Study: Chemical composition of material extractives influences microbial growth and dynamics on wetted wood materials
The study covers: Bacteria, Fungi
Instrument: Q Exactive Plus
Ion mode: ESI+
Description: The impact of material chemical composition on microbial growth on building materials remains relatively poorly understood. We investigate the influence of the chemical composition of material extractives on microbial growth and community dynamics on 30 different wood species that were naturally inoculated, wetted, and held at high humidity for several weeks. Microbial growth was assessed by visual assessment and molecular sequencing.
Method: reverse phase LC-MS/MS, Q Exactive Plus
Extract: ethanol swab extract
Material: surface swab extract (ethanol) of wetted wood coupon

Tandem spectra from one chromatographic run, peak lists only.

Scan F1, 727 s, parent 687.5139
strong (>30%): 75.0259 117.0728
medium (5-30%): 226.1795 286.2199 328.2671
weak (<5%): 56.9147 93.0367 148.1958 161.0249 169.9161 189.8867 211.2192 242.1269 253.2700 256.2084 261.8646 304.2296 357.2197 414.2839

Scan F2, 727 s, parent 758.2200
strong (>30%): 73.0467 149.0447 221.0842 281.0506 299.0611 341.0168
medium (5-30%): 91.0571 167.0555 209.0118 222.0853 225.0424 227.0221 239.0952 282.0513 285.0096 300.0627 326.9654 344.9759 355.0695 359.0267 415.0374
weak (<5%): 150.0452 268.9776 299.0269 324.9854 342.0168

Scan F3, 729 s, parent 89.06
strong (>30%): 70.0649 72.0441 72.0808 77.9184 79.9408

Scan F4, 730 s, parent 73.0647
strong (>30%): 51.4150 54.8308 56.0497 58.0653 58.2085 67.1014 67.4173 73.0647

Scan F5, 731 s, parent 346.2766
strong (>30%): 75.0259 286.2190
medium (5-30%): 93.0366 117.0728 287.2219 304.2295
weak (<5%): 76.0255 89.0414 230.2113 242.2287 305.2304

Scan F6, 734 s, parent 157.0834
strong (>30%): 157.0833
weak (<5%): 52.2076 58.1460 72.8387 80.5862 104.4562 108.0794 115.9638

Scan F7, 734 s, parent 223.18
strong (>30%): 129.1383 137.9638 149.0230
medium (5-30%): 67.0540 73.0644 95.0489 113.9632 150.0263 159.9456 177.0542 182.9615
weak (<5%): 63.9866 84.8768 97.9683 134.8390 138.9718 141.9579 155.9744 156.9811 158.1399 190.1846 200.9710

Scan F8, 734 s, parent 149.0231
strong (>30%): 59.0494 73.0646 149.0229
medium (5-30%): 121.0283
weak (<5%): 80.0232 121.0647

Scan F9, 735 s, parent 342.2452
strong (>30%): 75.0260 301.1404
medium (5-30%): 93.0364 117.0731 300.1993
weak (<5%): 54.9051 76.0256 105.0334 108.9323 114.0470 155.9081 291.1756 339.8020

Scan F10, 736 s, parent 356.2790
strong (>30%): 161.0960 176.1194 177.0912 249.1846
medium (5-30%): 118.0775 250.1868
weak (<5%): 101.8640 156.8446

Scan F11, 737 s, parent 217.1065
strong (>30%): 155.0700 173.0807 217.1049
medium (5-30%): 111.0442
weak (<5%): 62.9448

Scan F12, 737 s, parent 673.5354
strong (>30%): 75.0260
medium (5-30%): 93.0364 117.0728 286.2189 304.2299 328.2661
weak (<5%): 89.0417

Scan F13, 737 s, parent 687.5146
strong (>30%): 75.0259 117.0727
medium (5-30%): 226.1798 286.2185
weak (<5%): 93.0367 183.1739 256.2106 304.2297 328.2680 552.3413

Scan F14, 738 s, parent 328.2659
strong (>30%): 75.0260
medium (5-30%): 93.0365 117.0727 286.2192 304.2305
weak (<5%): 89.0415 98.9840 107.0521 287.2227

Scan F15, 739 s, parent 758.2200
strong (>30%): 73.0467 149.0446 221.0838 281.0505 299.0610 341.0165
medium (5-30%): 167.0555 209.0123 225.0426 227.0217 239.0936 268.9778 282.0513 285.0094 300.0611 326.9649 342.0177 344.9771 355.0690 359.0269
weak (<5%): 75.0259 91.0575 163.0600 222.0852 324.9857 360.0287 415.0367

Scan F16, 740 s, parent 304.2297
strong (>30%): 75.0261 286.2192 304.2287
medium (5-30%): 287.2222
weak (<5%): 58.9643 64.0626 127.1141

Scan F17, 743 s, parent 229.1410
strong (>30%): 229.1403
medium (5-30%): 187.2249 191.0869
weak (<5%): 70.9228

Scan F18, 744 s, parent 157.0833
strong (>30%): 157.0833
weak (<5%): 73.0156 102.0910 115.9639 134.1568 144.8800

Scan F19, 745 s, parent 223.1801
strong (>30%): 95.0490 129.1384 149.0232
medium (5-30%): 67.0541 73.0646 97.9686 113.9636 137.9639 138.9714 141.9583 159.9456 177.0547 182.9617
weak (<5%): 80.0717 145.8120 150.0260 155.9740 200.9736 223.1803

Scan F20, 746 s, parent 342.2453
strong (>30%): 75.0260 301.1414
medium (5-30%): 93.0365 117.0729 226.1785 300.2002
weak (<5%): 70.8906 78.9866 79.9962 96.0980 223.2126 245.0766

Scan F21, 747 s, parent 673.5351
strong (>30%): 75.0260 117.0728
medium (5-30%): 93.0363 286.2189 304.2301 328.2660
weak (<5%): 89.0416

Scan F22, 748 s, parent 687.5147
strong (>30%): 75.0260
medium (5-30%): 117.0728 226.1803 286.2193
weak (<5%): 76.0255 93.0364 183.1746 304.2333 328.2668

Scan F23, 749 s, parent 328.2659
strong (>30%): 75.0260
medium (5-30%): 93.0365 117.0727 286.2191 304.2299
weak (<5%): 76.0255 89.0415 242.2308 287.2234

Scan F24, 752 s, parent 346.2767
strong (>30%): 75.0260 286.2194
medium (5-30%): 93.0366 117.0729 242.2294 287.2224 304.2297
weak (<5%): 76.0255 89.0415 230.2115 305.2321

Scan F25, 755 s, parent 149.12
strong (>30%): 59.0493 73.0646
medium (5-30%): 105.0334 121.0282
weak (<5%): 77.9902 82.8998 84.8988 99.0155 132.9293

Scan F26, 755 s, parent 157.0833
strong (>30%): 157.0834
weak (<5%): 74.8902 84.0812 115.9113 115.9637 121.1018

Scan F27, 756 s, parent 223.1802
strong (>30%): 129.1384 149.0233
medium (5-30%): 67.0542 73.0648 95.0490 113.9633 137.9641 138.9718 141.9584
weak (<5%): 130.8360 133.8611 150.0264 214.1763

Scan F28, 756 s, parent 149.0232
strong (>30%): 59.0494 73.0647 149.0234
medium (5-30%): 139.9937 140.8661
weak (<5%): 73.0956 78.0333 105.9532

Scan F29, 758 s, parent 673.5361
strong (>30%): 75.0260 117.0729
medium (5-30%): 93.0366 286.2192 304.2293 328.2655
weak (<5%): 89.0416

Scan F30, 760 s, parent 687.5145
strong (>30%): 75.0259 117.0728
medium (5-30%): 226.1799 286.2188 304.2284 328.2653
weak (<5%): 89.0415 93.0364 183.1745

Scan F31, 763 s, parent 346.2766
strong (>30%): 75.0260 286.2191
medium (5-30%): 93.0365 117.0729 287.2217 304.2296
weak (<5%): 76.0255 89.0416 230.2107 242.2298 305.2315

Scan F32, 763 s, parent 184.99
strong (>30%): 143.0632 167.0997
medium (5-30%): 69.0448 75.0259 169.0791
weak (<5%): 93.0364 168.1032

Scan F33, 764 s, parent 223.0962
strong (>30%): 129.1385 149.0232
medium (5-30%): 67.0541 95.0492 113.9633 137.9640 141.9583 159.9466 177.0536
weak (<5%): 64.0591 153.0725 182.9615

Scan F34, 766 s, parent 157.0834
strong (>30%): 157.0833
weak (<5%): 79.9146 102.0913 103.8966 115.9640

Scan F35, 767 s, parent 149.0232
strong (>30%): 59.0494 73.0647 149.0232
medium (5-30%): 121.0283
weak (<5%): 62.9582 80.0437 90.0133

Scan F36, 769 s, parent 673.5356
strong (>30%): 75.0260
medium (5-30%): 93.0367 117.0729 286.2190 304.2303 328.2651
weak (<5%): 89.0419

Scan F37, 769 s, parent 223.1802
strong (>30%): 149.0231
medium (5-30%): 67.0541 73.0647 95.0489 113.9636 129.1384 137.9644 141.9584 150.0269 177.0544
weak (<5%): 59.9135 69.9318 72.0336 85.8783 89.0593 97.0457 140.1498 151.0025 182.9615 221.0674

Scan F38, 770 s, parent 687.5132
strong (>30%): 75.0260 117.0731
medium (5-30%): 226.1807 286.2201
weak (<5%): 64.0517 89.0418 93.0366 109.0713 135.0932 240.2288 304.2309 328.2647 343.3349 428.9050 574.7469

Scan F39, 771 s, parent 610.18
strong (>30%): 73.0467 149.0447 221.0841 268.9779 281.0508 285.0092 355.0690
medium (5-30%): 91.0573 222.0847 239.0946 266.9986 282.0510 286.0098 299.0609 344.9757 356.0695 400.9846
weak (<5%): 74.0463 75.0261 167.0552 225.0424 240.0950 269.9775 299.0264 300.0628 326.9647 339.0376 418.9956

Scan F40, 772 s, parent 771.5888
strong (>30%): 149.0446 360.2374
medium (5-30%): 75.0260 286.2199 328.2637 361.2393
weak (<5%): 167.0551 221.0851 704.2766

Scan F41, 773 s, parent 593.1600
strong (>30%): 73.0468 221.0842 285.0093
medium (5-30%): 91.0573 149.0449 239.0948 268.9780 281.0508 286.0107 299.0611 355.0692
weak (<5%): 74.0461 222.0848 266.9989 344.9731 356.0703

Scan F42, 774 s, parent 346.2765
strong (>30%): 75.0260 286.2192
medium (5-30%): 93.0365 117.0728 242.2300 287.2213 304.2296
weak (<5%): 76.0255 89.0415 230.2111 260.2410 305.2333

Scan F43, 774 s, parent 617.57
strong (>30%): 285.0472 289.0082 331.9984 358.0686 359.0662 360.0655 397.1765 539.7809
medium (5-30%): 314.6794

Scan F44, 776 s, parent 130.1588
strong (>30%): 130.1589
medium (5-30%): 75.0259 79.9554 89.0594 113.9637
weak (<5%): 58.9572 64.0022 69.0316

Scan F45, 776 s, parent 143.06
strong (>30%): 69.0447 143.0635
medium (5-30%): 67.1384 71.5192 79.8432 96.2517 111.2886 118.5329

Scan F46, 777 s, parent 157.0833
strong (>30%): 157.0834
weak (<5%): 64.3377 64.6349 78.9392

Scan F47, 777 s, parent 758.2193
strong (>30%): 73.0467 149.0447 221.0839 281.0502 299.0609 341.0181
medium (5-30%): 209.0124 225.0426 227.0228 239.0950 285.0099 326.9659 344.9764 355.0687 359.0266 510.8613 644.5908 713.5897
weak (<5%): 54.9732

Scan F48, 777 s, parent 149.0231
strong (>30%): 59.0492 73.0648 149.0231
medium (5-30%): 121.0285
weak (<5%): 51.0789

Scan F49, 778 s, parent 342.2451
strong (>30%): 75.0259 301.1406
medium (5-30%): 117.0728 149.9330 226.1807 239.8237 334.2111

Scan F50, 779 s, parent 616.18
strong (>30%): 223.0812 283.0489 287.0069 288.0070 289.0044 357.0670 358.0666 359.0644 360.0650
medium (5-30%): 149.0448 151.0413 221.0842 222.0851 224.0816 225.0787 270.9752 271.9757 284.0492 285.0101 285.0472 286.0095 301.0580 302.0598 356.0678 361.0637 403.9819 404.9818 405.9820

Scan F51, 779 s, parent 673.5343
strong (>30%): 75.0260 117.0728
medium (5-30%): 93.0365 286.2191 304.2299 328.2651
